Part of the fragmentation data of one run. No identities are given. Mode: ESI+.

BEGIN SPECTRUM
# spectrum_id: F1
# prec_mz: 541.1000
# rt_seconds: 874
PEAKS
283.056: 100,
238.259: 77,
286.054: 71,
253.181: 66,
132.992: 63,
371.155: 57,
266.968: 54,
495.254: 54,
422.230: 51,
425.330: 51
END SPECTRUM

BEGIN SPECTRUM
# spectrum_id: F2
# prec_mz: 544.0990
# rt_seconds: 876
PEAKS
363.169: 100,
462.213: 41,
375.225: 33,
516.285: 31,
191.038: 28,
388.245: 28
END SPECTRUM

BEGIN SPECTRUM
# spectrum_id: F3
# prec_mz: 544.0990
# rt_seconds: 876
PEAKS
423.260: 100,
466.263: 44,
445.878: 41,
318.762: 33,
319.108: 33,
462.182: 33,
245.047: 29,
461.949: 29,
534.944: 27,
326.291: 26,
377.998: 26,
453.115: 26
END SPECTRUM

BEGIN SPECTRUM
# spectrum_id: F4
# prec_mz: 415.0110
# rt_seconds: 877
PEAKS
326.966: 100,
327.965: 9,
347.726: 6,
229.091: 6,
176.118: 6,
253.101: 5,
210.964: 5,
400.002: 5,
221.076: 4
END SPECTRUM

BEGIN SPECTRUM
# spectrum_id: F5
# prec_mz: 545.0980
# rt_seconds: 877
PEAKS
489.260: 100,
361.305: 66,
426.274: 57,
222.017: 55,
500.299: 50,
500.283: 45,
291.117: 41,
542.817: 41
END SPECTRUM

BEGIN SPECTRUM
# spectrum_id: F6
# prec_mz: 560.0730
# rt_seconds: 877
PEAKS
331.163: 100,
315.005: 96,
83.087: 92,
443.332: 80,
211.180: 72,
214.004: 72,
519.434: 72
END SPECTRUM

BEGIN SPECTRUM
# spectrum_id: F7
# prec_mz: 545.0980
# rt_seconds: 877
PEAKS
303.238: 100,
527.327: 61,
319.219: 42,
296.181: 38,
505.424: 38,
236.136: 30,
80.947: 25,
406.351: 25,
503.453: 23
END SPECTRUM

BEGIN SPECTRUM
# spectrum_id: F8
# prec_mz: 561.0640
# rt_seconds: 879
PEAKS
341.002: 100,
249.074: 40,
430.250: 28
END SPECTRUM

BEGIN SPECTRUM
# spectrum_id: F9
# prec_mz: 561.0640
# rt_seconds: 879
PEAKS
549.736: 100,
526.447: 91,
521.440: 86,
122.926: 82
END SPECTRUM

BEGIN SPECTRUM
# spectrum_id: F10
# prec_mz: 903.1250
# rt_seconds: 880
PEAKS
903.125: 100,
692.464: 12,
493.033: 4,
558.963: 4,
369.374: 4,
428.207: 4,
885.566: 3
END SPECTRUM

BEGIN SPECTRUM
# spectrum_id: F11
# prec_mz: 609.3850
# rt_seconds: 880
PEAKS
609.391: 100,
528.972: 19,
275.119: 18,
187.150: 17,
569.389: 16,
224.146: 15,
175.018: 14,
603.457: 14,
233.108: 13,
592.579: 13,
599.870: 13,
327.336: 12,
399.349: 12,
563.373: 12,
551.336: 11
END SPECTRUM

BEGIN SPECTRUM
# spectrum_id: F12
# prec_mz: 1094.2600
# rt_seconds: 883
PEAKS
857.896: 100,
774.960: 87,
1020.167: 87,
1047.733: 87,
1049.694: 83
END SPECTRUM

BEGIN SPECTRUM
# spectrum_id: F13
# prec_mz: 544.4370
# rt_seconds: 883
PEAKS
237.091: 100,
517.274: 41,
454.278: 31,
528.390: 31,
498.262: 27,
530.871: 24
END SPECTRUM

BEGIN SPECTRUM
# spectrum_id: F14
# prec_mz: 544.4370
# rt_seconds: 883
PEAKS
133.085: 100,
503.413: 93,
462.934: 89,
489.274: 81,
368.951: 74,
398.909: 74,
349.227: 67,
462.964: 67
END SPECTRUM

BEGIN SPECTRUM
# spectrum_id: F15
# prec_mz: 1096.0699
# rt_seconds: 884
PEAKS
559.516: 100,
560.514: 35,
560.534: 19,
806.560: 7,
443.097: 7,
108.058: 6,
559.469: 6,
680.785: 6,
474.225: 5,
926.797: 5,
1011.277: 5
END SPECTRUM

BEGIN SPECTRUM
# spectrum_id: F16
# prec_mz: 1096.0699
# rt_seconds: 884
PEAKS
559.516: 100,
560.530: 18,
559.544: 14,
560.512: 14
END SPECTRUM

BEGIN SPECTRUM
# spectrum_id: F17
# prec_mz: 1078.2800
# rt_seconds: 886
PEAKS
1078.265: 100,
727.754: 3,
504.108: 2,
751.957: 2,
877.850: 1,
275.121: 1,
560.742: 1,
529.245: 1,
283.045: 1,
431.090: 1,
1059.108: 1,
301.902: 1,
781.763: 1,
809.482: 1
END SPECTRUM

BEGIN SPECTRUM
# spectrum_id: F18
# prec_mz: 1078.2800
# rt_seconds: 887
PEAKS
1078.270: 100,
547.670: 1,
735.502: 1,
694.869: 1,
605.314: 1,
433.086: 1,
679.585: 1,
448.109: 1,
547.441: 1,
1038.275: 1,
1044.168: 1
END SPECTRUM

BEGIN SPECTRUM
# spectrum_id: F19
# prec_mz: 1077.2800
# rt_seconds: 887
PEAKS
450.126: 100,
1056.769: 97,
169.062: 86,
486.739: 86,
432.092: 83,
919.239: 83,
1011.839: 79,
371.106: 76,
121.937: 72,
1036.989: 72,
343.013: 69,
373.111: 69,
786.010: 69,
316.167: 66,
373.091: 66,
356.068: 62,
630.212: 62,
654.322: 62,
1042.265: 62
END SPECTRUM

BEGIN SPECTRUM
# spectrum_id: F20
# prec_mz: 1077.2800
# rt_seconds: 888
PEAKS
1077.266: 100,
358.090: 4,
371.114: 3,
994.951: 2,
822.762: 2,
815.216: 2,
1068.729: 2,
630.320: 2,
1033.698: 2,
445.073: 1,
448.111: 1,
780.049: 1,
1042.251: 1,
222.087: 1,
447.132: 1,
503.098: 1,
674.910: 1,
865.109: 1,
283.049: 1,
371.093: 1,
853.188: 1,
942.974: 1
END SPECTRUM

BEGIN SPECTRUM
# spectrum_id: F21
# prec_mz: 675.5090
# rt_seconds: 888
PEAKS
675.519: 100,
587.476: 14,
145.106: 13,
374.018: 10,
591.067: 8,
616.954: 7,
156.946: 5,
404.024: 5,
657.571: 5,
662.833: 5,
665.243: 5
END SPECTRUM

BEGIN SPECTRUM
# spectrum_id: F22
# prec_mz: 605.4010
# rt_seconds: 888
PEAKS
569.311: 100,
237.112: 54,
303.267: 54,
437.221: 52,
503.278: 43,
359.164: 39,
387.380: 39,
391.112: 39,
577.416: 39
END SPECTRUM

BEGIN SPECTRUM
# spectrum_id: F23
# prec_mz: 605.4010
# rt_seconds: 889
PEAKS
345.243: 100,
217.047: 45,
356.237: 42,
233.103: 38,
387.207: 38,
83.082: 33
END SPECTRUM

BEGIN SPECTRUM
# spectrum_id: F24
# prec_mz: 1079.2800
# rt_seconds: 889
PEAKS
1079.274: 100,
917.894: 4,
374.107: 3,
599.803: 3,
828.743: 3,
1034.853: 2,
1060.669: 2
END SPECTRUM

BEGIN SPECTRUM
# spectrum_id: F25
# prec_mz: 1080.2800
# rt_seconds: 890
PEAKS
1080.267: 100,
1012.996: 7,
694.430: 6,
507.113: 5,
792.733: 5,
500.977: 4
END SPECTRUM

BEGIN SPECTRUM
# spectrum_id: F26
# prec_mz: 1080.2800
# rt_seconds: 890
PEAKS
1080.285: 100,
927.189: 26,
995.855: 18,
1040.969: 14,
965.423: 13,
533.250: 12,
662.460: 11,
631.854: 10
END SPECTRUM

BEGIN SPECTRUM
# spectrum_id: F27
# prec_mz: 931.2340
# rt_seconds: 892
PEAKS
931.221: 100,
822.528: 20,
245.068: 13,
907.592: 12,
582.635: 6,
489.396: 6,
240.234: 6,
771.593: 6,
463.262: 5,
629.723: 5,
843.685: 5
END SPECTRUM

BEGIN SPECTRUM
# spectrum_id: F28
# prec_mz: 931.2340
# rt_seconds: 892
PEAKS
931.228: 100,
703.211: 6,
374.115: 5,
336.150: 4,
282.060: 4,
773.625: 3,
354.239: 3,
737.514: 3,
842.635: 3,
508.082: 3,
638.533: 3,
850.931: 3,
904.467: 3
END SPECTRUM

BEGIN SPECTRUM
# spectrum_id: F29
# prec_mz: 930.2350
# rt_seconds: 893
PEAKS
930.229: 100,
760.145: 4,
540.311: 3,
912.347: 3,
269.093: 2,
869.939: 2,
579.483: 1,
661.566: 1,
913.538: 1,
373.084: 1,
890.603: 1
END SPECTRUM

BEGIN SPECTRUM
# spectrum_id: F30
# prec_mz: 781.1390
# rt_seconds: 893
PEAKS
781.147: 100,
59.053: 24,
625.304: 8,
386.143: 7,
538.952: 7,
428.785: 6,
525.347: 6,
503.251: 5
END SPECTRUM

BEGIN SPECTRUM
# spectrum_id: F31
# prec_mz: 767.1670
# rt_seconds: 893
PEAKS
767.165: 100,
617.088: 12,
193.108: 7,
685.961: 7,
605.365: 6,
504.108: 5,
689.938: 5,
760.855: 5,
467.406: 4,
468.421: 4,
489.431: 4,
509.097: 4,
614.313: 4
END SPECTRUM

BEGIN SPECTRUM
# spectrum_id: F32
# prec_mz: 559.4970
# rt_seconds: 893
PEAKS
331.191: 100,
519.427: 79,
333.210: 75,
151.099: 73,
268.013: 68,
515.300: 68,
111.084: 60,
519.456: 57,
191.010: 50,
293.039: 48,
283.279: 45
END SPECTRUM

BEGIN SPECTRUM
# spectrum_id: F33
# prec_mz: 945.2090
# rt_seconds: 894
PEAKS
945.208: 100,
638.497: 6,
899.697: 6,
713.750: 6,
245.079: 5
END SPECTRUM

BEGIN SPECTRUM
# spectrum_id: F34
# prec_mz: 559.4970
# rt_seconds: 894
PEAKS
87.043: 100,
107.088: 82,
386.340: 79,
417.172: 75,
473.996: 71,
519.421: 71,
325.224: 68,
283.127: 64
END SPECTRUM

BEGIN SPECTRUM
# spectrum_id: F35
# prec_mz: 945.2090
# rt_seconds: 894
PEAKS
945.200: 100,
335.894: 16,
767.444: 8,
858.821: 8,
775.105: 7,
670.765: 7,
860.645: 6,
283.127: 5,
333.168: 5
END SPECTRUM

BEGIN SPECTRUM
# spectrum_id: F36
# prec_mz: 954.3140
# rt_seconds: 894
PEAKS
954.323: 100,
531.100: 75,
911.549: 59,
713.839: 48,
905.657: 42,
668.606: 36,
296.944: 34,
549.436: 34,
393.322: 31,
655.477: 31,
915.004: 28
END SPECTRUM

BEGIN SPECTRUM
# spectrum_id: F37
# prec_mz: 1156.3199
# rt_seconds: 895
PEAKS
1142.361: 100,
423.136: 92,
618.518: 58,
950.010: 58,
670.904: 53,
804.722: 50
END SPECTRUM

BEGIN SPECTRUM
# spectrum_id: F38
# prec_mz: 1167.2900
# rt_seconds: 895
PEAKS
1083.284: 100,
487.307: 70,
697.676: 70,
1120.067: 65,
1155.490: 59,
1083.657: 49
END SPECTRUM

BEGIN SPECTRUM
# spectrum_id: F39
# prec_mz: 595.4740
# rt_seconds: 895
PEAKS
408.740: 100,
318.161: 56,
549.290: 53,
553.379: 27,
266.991: 26,
273.146: 26,
281.047: 26,
559.322: 25,
149.015: 23,
379.331: 23
END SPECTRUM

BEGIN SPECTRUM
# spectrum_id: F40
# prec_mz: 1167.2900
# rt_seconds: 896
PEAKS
1167.286: 100,
643.468: 42,
1082.889: 42,
1121.679: 42
END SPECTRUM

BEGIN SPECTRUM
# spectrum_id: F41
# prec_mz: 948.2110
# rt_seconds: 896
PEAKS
520.386: 100
END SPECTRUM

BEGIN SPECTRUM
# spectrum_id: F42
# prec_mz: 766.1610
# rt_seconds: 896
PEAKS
704.486: 100,
198.132: 28,
245.079: 21,
341.017: 21,
599.369: 21,
726.965: 20,
662.976: 19,
202.834: 17
END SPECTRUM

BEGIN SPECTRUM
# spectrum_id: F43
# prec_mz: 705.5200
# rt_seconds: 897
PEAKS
705.527: 100,
688.609: 9,
369.257: 6,
169.194: 6,
650.924: 6,
281.068: 5,
449.291: 5,
362.920: 4,
464.313: 4,
648.185: 4,
660.225: 4,
663.441: 4,
453.951: 4,
663.464: 4
END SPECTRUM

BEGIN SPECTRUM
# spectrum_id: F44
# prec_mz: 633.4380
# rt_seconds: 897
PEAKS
607.331: 100
END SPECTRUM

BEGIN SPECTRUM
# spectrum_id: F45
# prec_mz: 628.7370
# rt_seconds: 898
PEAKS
436.247: 100,
583.412: 77,
111.004: 73,
503.934: 73,
374.118: 69
END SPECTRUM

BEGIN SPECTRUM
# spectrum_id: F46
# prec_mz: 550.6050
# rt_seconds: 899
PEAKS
151.156: 100,
309.222: 97,
89.046: 83,
335.040: 83,
541.356: 79,
447.285: 69,
318.127: 66,
301.135: 62,
478.321: 62,
495.221: 62
END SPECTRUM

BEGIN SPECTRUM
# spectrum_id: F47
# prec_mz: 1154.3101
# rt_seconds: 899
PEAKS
830.795: 100,
892.582: 83,
717.020: 73,
605.934: 70,
933.505: 67,
1072.900: 67,
263.165: 63,
375.097: 63,
1112.252: 60
END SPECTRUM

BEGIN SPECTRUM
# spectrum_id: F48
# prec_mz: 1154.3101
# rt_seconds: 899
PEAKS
1131.628: 100,
1138.007: 100,
301.126: 70,
955.288: 70,
1133.398: 70,
1052.649: 67,
1125.286: 67,
966.025: 63,
1003.416: 63,
1108.859: 63,
778.590: 60,
1138.112: 60
END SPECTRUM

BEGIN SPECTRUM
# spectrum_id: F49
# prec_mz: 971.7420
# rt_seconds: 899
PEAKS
971.755: 100,
936.702: 11,
550.824: 9,
764.190: 7,
858.928: 6,
362.408: 6,
885.828: 6,
923.513: 5,
943.955: 5,
405.339: 4,
674.100: 4,
814.957: 4
END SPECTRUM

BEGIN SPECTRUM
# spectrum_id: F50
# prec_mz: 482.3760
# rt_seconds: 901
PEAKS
441.299: 100,
442.297: 28,
89.059: 10,
133.092: 8,
195.130: 7,
315.163: 7,
171.000: 5,
151.096: 5,
244.233: 5,
400.963: 5,
226.948: 4,
395.193: 4
END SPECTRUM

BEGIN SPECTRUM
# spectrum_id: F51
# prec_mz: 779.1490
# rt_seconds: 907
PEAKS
779.158: 100,
560.458: 4,
551.286: 4,
425.323: 3,
307.188: 3,
654.968: 3
END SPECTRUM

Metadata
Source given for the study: cover crops
Study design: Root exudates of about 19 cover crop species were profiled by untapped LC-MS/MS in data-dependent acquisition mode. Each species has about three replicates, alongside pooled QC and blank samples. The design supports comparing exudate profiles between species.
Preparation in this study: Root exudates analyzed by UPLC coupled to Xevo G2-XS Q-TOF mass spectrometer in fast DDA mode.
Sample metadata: material: root exudate
Study: CoverCrop RootExudates LCMS/MS DDA
